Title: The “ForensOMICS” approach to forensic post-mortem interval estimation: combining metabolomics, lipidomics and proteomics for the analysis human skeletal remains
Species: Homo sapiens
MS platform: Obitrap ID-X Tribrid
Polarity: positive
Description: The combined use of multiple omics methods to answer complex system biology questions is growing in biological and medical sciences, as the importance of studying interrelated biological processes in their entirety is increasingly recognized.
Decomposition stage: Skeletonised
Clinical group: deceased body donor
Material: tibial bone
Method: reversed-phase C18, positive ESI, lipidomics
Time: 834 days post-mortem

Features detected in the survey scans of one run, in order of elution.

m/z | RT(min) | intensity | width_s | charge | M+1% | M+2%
917.8291 | 12.91 | 6.5e5 | 4 | - | - | -
1096.7931 | 12.91 | 6.0e5 | 3 | - | - | -
902.1266 | 12.91 | 5.7e5 | 14 | 2 | 76 | -
958.8756 | 12.91 | 5.5e5 | 5 | 1 | 49 | -
865.5966 | 12.91 | 5.1e5 | 7 | - | - | -
947.8739 | 12.91 | 4.6e5 | 4 | 1 | 83 | -
923.6385 | 12.91 | 4.4e5 | 3 | 2 | 120 | -
636.4467 | 12.91 | 3.8e5 | 4 | - | - | -
702.5014 | 12.91 | 3.7e5 | 9 | - | - | -
686.5059 | 12.91 | 3.5e5 | 6 | - | - | -
934.9156 | 12.91 | 3.4e5 | 4 | - | - | -
1141.8238 | 12.91 | 3.3e5 | 5 | - | - | -
596.5103 | 12.91 | 2.9e5 | 6 | - | - | -
744.5844 | 12.91 | 2.7e5 | 12 | - | - | -
921.6909 | 12.91 | 2.7e5 | 8 | - | - | -
704.5436 | 12.91 | 2.5e5 | 7 | - | - | -
953.8275 | 12.91 | 2.5e5 | 6 | - | - | -
618.5967 | 12.91 | 2.5e5 | 4 | - | - | -
833.6392 | 12.91 | 2.1e5 | 6 | - | - | -
1125.9981 | 12.92 | 5.0e5 | 4 | - | - | -
932.1393 | 12.92 | 2.1e5 | 4 | - | - | -
909.7790 | 12.93 | 9.3e5 | 9 | 1 | 34 | -
956.8636 | 12.93 | 6.6e5 | 7 | - | - | -
858.6032 | 12.93 | 6.3e5 | 8 | - | - | -
829.7259 | 12.93 | 4.5e5 | 7 | - | - | -
965.7212 | 12.93 | 3.4e5 | 7 | - | - | -
378.3313 | 12.93 | 3.4e5 | 9 | - | - | -
1152.0111 | 12.93 | 3.1e5 | 2 | - | - | -
622.4406 | 12.93 | 3.0e5 | 29 | - | - | -
660.5173 | 12.93 | 2.9e5 | 9 | - | - | -
945.6503 | 12.93 | 2.9e5 | 8 | 2 | 109 | -
637.1161 | 12.93 | 2.7e5 | 4 | - | - | -
585.4414 | 12.93 | 2.7e5 | 23 | - | - | -
1175.0875 | 12.93 | 2.2e5 | 5 | - | - | -
909.6208 | 12.93 | 2.1e5 | 7 | - | - | -
687.4335 | 12.93 | 1.9e5 | 6 | - | - | -
923.7451 | 12.94 | 5.4e5 | 10 | 1 | 70 | -
539.3842 | 12.94 | 3.0e5 | 8 | - | - | -
957.8676 | 12.96 | 4.5e5 | 10 | - | - | -
1184.8479 | 12.96 | 4.2e5 | 8 | - | - | -
